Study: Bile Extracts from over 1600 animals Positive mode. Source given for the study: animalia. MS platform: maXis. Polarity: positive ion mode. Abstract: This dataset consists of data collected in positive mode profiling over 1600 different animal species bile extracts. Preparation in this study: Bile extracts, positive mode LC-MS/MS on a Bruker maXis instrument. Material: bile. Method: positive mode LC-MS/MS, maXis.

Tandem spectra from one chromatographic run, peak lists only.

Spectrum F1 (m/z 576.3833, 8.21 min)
123.047	1
133.077	1
144.077	2
150.054	1
167.034	1
177.103	2
197.045	1
218.929	1
241.072	1
244.970	1
264.269	8
274.088	2
306.136	1
308.305	1
377.196	2
502.450	1
510.829	1
520.489	2
533.968	1
573.430	4
574.422	2
576.381	100

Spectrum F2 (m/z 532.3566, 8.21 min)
532.356	100

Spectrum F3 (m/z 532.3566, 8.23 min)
532.355	100

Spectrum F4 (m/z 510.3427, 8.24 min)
510.342	100

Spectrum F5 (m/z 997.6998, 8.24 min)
146.981	1
177.111	1
621.464	1
804.555	1
805.542	1
997.701	100

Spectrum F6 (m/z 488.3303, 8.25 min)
133.084	1
488.329	100

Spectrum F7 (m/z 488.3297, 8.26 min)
488.150	1
488.329	100

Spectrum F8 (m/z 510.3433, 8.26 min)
133.083	1
421.241	1
481.268	1
507.855	1
510.343	100

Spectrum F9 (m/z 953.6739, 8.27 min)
953.314	1
953.675	100

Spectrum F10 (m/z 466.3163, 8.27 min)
133.086	1
466.316	100

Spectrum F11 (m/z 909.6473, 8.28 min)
909.648	100

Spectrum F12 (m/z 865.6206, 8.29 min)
865.621	100

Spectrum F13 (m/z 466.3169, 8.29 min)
97.985	1
166.091	2
177.126	1
205.989	1
214.156	1
216.921	1
298.089	1
333.196	2
334.179	1
464.321	1
466.317	100

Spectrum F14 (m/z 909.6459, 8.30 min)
909.270	1
909.647	100

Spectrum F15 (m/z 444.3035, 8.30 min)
97.069	7
158.948	7
438.247	6
442.302	7
444.304	100

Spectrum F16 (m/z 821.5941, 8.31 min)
184.073	1
821.596	100

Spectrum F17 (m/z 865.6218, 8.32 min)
146.980	1
621.481	1
733.540	1
778.567	1
804.546	1
865.622	100

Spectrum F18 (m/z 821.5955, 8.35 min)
146.976	1
184.074	8
185.075	1
186.080	1
216.925	1
226.948	1
650.498	1
689.442	1
689.529	1
821.595	100

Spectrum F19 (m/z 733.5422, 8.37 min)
184.073	15
185.077	1
733.543	100

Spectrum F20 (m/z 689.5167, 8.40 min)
689.220	1
689.515	100

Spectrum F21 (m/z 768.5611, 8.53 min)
146.978	7
158.963	4
164.008	5
184.072	100
185.076	8
226.949	4
330.281	4
341.300	12
627.531	18
628.525	10
629.536	5

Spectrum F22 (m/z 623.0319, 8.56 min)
226.958	7
248.985	7
269.943	6
274.931	11
289.930	8
331.950	9
351.956	10
352.940	6
353.958	9
373.959	7
393.969	24
413.972	27
415.970	17
455.988	13
457.963	8
457.989	8
475.995	32
477.985	33
540.004	100
541.013	14
558.012	35
623.032	78

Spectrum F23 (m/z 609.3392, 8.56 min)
135.009	2
182.885	2
184.848	2
200.951	19
218.920	6
226.953	3
255.241	4
268.939	2
283.260	17
284.251	2
284.277	3
311.254	2
311.294	3
336.924	3
578.305	2
607.266	2
607.321	3
609.339	100

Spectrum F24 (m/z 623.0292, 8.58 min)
125.989	9
158.966	6
226.957	5
269.938	6
290.928	7
329.953	6
331.953	12
333.945	6
351.955	8
393.972	27
413.972	17
415.970	16
455.982	19
457.989	6
475.992	25
477.991	40
478.986	9
540.007	100
541.017	9
557.960	7
558.016	29
623.034	71

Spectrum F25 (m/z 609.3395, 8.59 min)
148.929	4
150.923	4
184.078	9
200.911	6
200.954	47
226.951	4
283.261	30
284.262	5
311.275	8
393.302	6
400.694	4
607.271	5
609.345	100

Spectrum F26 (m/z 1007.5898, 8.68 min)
135.005	7
146.978	8
216.926	12
226.955	7
294.943	9
432.791	7
598.497	8
621.480	10
745.473	7
782.550	10
804.567	15
812.531	7
832.581	22
939.489	20
939.601	100
940.403	7
940.448	12
940.570	41
940.617	50
941.507	9
941.607	18
942.603	7

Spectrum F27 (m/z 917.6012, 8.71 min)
146.980	39
158.960	10
176.066	9
259.166	100
415.105	8
415.177	29
416.177	12
471.172	9
471.239	11
472.237	9
527.302	15
528.285	11
528.319	9
577.516	9
597.471	11
599.483	10
721.485	10
723.505	17
780.552	23
782.571	30
783.560	19
784.572	9

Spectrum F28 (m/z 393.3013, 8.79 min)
108.044	28
134.096	100
149.027	29
190.156	24
323.260	25
393.301	40

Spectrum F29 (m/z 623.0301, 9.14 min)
158.963	21
176.064	14
216.918	36
218.921	12
226.912	10
226.949	41
289.937	16
311.952	11
393.974	19
413.974	24
415.945	13
415.975	15
455.940	11
455.980	17
457.985	11
475.996	32
477.977	40
478.979	12
540.006	99
541.006	15
558.015	26
623.034	100

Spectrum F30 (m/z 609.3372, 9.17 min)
109.105	4
111.113	4
134.999	9
158.966	12
200.916	6
200.950	39
208.881	12
216.923	25
218.918	18
226.948	14
255.227	6
267.051	4
270.975	9
283.260	14
284.272	7
311.269	4
607.328	5
609.345	100

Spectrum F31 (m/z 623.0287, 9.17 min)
158.964	33
176.067	10
200.952	11
216.923	34
218.920	16
226.951	42
248.982	12
289.942	13
331.957	19
351.953	13
393.969	30
455.977	10
457.985	14
475.990	22
477.940	12
477.986	61
539.897	17
540.007	97
541.015	17
557.968	22
558.021	47
623.031	100

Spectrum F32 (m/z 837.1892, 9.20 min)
146.982	20
158.970	9
176.059	5
184.070	32
200.951	9
216.923	10
226.951	37
239.094	20
240.089	15
299.064	19
300.062	8
301.055	13
355.070	16
356.072	19
357.066	12
359.035	7
430.911	8
780.576	9
782.551	8
833.581	7
834.604	6
837.195	100

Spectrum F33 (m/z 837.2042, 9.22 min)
146.978	10
167.059	5
168.052	7
184.071	28
216.918	9
225.035	7
226.952	30
239.093	18
240.090	7
287.004	5
299.065	17
300.061	21
301.061	13
355.073	16
356.071	14
357.052	14
358.062	7
359.018	6
361.027	7
415.041	6
417.028	7
837.200	100

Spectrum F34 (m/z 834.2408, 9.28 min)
167.055	60
184.074	13
225.041	30
226.041	11
226.953	15
239.094	100
240.092	18
285.010	21
299.060	89
300.062	28
301.058	18
355.068	95
356.065	35
357.067	32
358.058	14
359.023	33
360.028	13
373.082	18
415.036	24
416.035	15
418.996	14
429.094	12

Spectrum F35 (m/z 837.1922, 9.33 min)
146.980	4
167.055	14
184.071	5
216.924	5
226.038	4
226.952	7
227.032	4
239.096	16
240.094	11
241.092	4
299.060	19
300.063	10
301.052	9
302.052	4
355.067	16
356.068	19
357.066	15
359.024	5
361.023	7
415.037	4
417.034	6
837.197	100

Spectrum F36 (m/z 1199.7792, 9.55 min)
542.146	2
676.347	2
1197.736	3
1197.843	2
1199.778	100

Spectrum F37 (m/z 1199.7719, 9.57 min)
204.059	2
216.923	2
219.178	3
226.946	3
352.895	2
396.781	2
452.837	2
566.936	3
585.919	2
658.189	2
731.395	2
1016.006	2
1197.769	3
1199.776	100

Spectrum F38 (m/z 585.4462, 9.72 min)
158.956	7
161.016	4
165.003	5
176.064	7
200.950	17
206.894	6
216.920	10
226.952	13
228.922	4
242.060	5
246.072	5
248.889	6
252.966	5
264.848	5
341.151	4
537.365	4
585.450	100

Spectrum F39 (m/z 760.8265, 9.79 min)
134.997	7
158.958	18
184.033	10
184.071	85
185.080	9
200.951	13
206.892	6
216.921	73
218.923	26
226.900	7
226.953	100
294.913	5
294.945	12
300.901	5
352.869	9
352.903	25
360.290	5
362.924	11
412.851	6
420.887	8
422.884	10
430.914	5

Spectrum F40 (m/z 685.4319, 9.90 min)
216.921	1
685.432	100

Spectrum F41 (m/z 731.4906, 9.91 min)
686.435	55
687.320	8
687.436	100
688.442	25
689.440	6

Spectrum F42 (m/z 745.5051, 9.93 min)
134.998	9
158.963	12
200.953	37
216.919	27
218.878	6
218.919	16
226.948	18
270.942	6
270.964	11
270.992	6
274.872	8
336.894	9
352.903	8
404.911	7
462.851	6
685.280	8
685.428	100
686.261	6
686.323	6
686.390	15
686.447	21
687.439	9

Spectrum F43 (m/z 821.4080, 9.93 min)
157.085	14
158.088	6
158.146	4
158.963	9
200.953	7
216.888	5
216.924	37
218.908	8
226.952	36
284.913	4
294.933	7
344.860	4
352.877	6
354.907	5
362.917	5
410.858	5
420.867	9
685.249	5
685.430	100
686.366	6
686.441	54
687.450	6

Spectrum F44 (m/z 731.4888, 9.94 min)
158.964	7
184.071	6
200.952	7
206.896	8
216.920	19
226.949	15
495.277	5
551.321	6
685.449	7
686.248	4
686.307	8
686.438	60
687.285	10
687.435	100
688.351	7
688.442	35
689.442	9

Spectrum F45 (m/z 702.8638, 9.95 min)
158.963	25
176.057	6
216.926	8
226.950	100
342.264	5
362.924	16
430.915	5

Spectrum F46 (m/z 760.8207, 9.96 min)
101.072	5
158.966	22
162.048	5
184.073	33
200.946	5
216.925	51
218.917	24
226.951	100
227.953	6
274.883	6
284.897	4
294.932	5
352.900	12
354.903	7
362.918	7
420.880	10

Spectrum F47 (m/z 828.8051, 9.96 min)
158.960	8
165.111	6
166.089	6
176.043	5
216.883	10
216.919	35
218.915	16
226.948	100
270.977	8
276.927	5
286.036	6
294.946	5
352.899	25
354.886	5
362.860	5
362.898	6
362.931	12
410.855	6
420.883	16
421.881	5
422.880	8
488.879	8

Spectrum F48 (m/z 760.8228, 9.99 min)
101.067	9
158.964	21
184.072	22
216.880	4
216.921	51
218.923	14
226.952	100
227.952	6
284.916	5
294.943	6
352.896	15
354.896	6
420.875	5

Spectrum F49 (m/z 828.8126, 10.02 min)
156.980	4
158.966	13
200.945	7
216.918	51
218.924	16
226.950	100
227.942	5
227.960	4
270.982	5
284.910	12
294.911	5
294.940	10
352.897	18
354.886	10
362.920	8
420.879	15
422.893	5
430.931	8
488.875	7
649.483	4
825.623	5
825.660	6

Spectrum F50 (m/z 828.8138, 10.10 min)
120.985	5
146.984	4
158.962	9
200.933	5
200.959	4
216.879	6
216.920	39
218.923	12
226.951	100
269.000	4
294.933	8
352.894	31
354.892	9
362.922	12
420.852	5
420.889	18
422.887	6
430.902	9
488.871	6

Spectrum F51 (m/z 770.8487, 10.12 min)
158.965	16
216.921	6
226.950	100
227.951	5
362.926	13
430.909	6

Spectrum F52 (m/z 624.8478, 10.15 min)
148.934	6
158.963	41
200.953	8
216.921	65
218.920	32
226.952	90
227.955	6
286.986	6
352.890	7
393.969	9
475.982	7
478.004	8
494.014	4
539.905	8
540.011	20
558.021	11
621.860	5
621.912	9
622.026	100
623.042	14

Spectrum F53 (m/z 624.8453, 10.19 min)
158.964	44
162.025	5
176.066	4
200.953	6
216.885	6
216.925	45
218.921	22
226.952	97
291.940	5
294.939	5
352.901	6
353.965	5
393.968	4
413.956	6
455.962	6
475.978	7
477.996	6
539.990	17
540.014	17
558.021	5
622.031	100
623.032	26

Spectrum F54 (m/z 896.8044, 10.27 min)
135.005	6
158.967	15
161.019	5
200.939	6
216.918	47
218.922	12
226.949	100
284.901	6
294.915	6
294.940	18
345.105	6
352.895	34
354.898	10
362.925	25
420.876	36
422.880	8
430.870	8
430.923	10
466.221	8
488.875	6
490.850	8
556.814	8

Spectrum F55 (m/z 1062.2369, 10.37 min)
158.960	6
216.920	11
224.067	9
225.059	5
226.950	23
270.982	8
294.960	8
299.059	12
300.040	7
352.893	5
355.064	10
359.037	6
360.034	9
361.030	11
362.931	7
371.118	7
372.108	11
373.084	6
420.898	9
430.894	7
431.100	5
1062.250	100

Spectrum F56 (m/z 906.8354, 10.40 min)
158.947	7
158.967	11
216.924	13
218.916	5
226.952	100
227.947	7
294.932	12
298.020	5
362.887	8
362.930	19
430.859	8
430.914	27
498.899	10
566.881	7

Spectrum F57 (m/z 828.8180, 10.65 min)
158.960	13
176.053	4
216.922	45
226.951	100
270.977	5
294.942	6
352.892	19
354.897	8
362.922	13
420.839	5
420.882	16
422.895	6
430.908	7
488.870	7

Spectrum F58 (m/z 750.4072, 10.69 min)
709.227	5
709.381	100
710.385	43
711.378	48
712.382	15

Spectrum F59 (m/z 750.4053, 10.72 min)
226.948	5
709.380	100
710.385	54
711.383	54
712.382	20

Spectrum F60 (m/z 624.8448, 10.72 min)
158.943	7
158.964	26
200.951	6
216.922	29
218.916	5
226.952	48
227.957	4
331.942	4
352.945	4
393.978	6
475.992	5
477.973	5
540.002	16
558.030	6
559.024	4
621.892	4
622.030	100
622.391	5
623.041	16
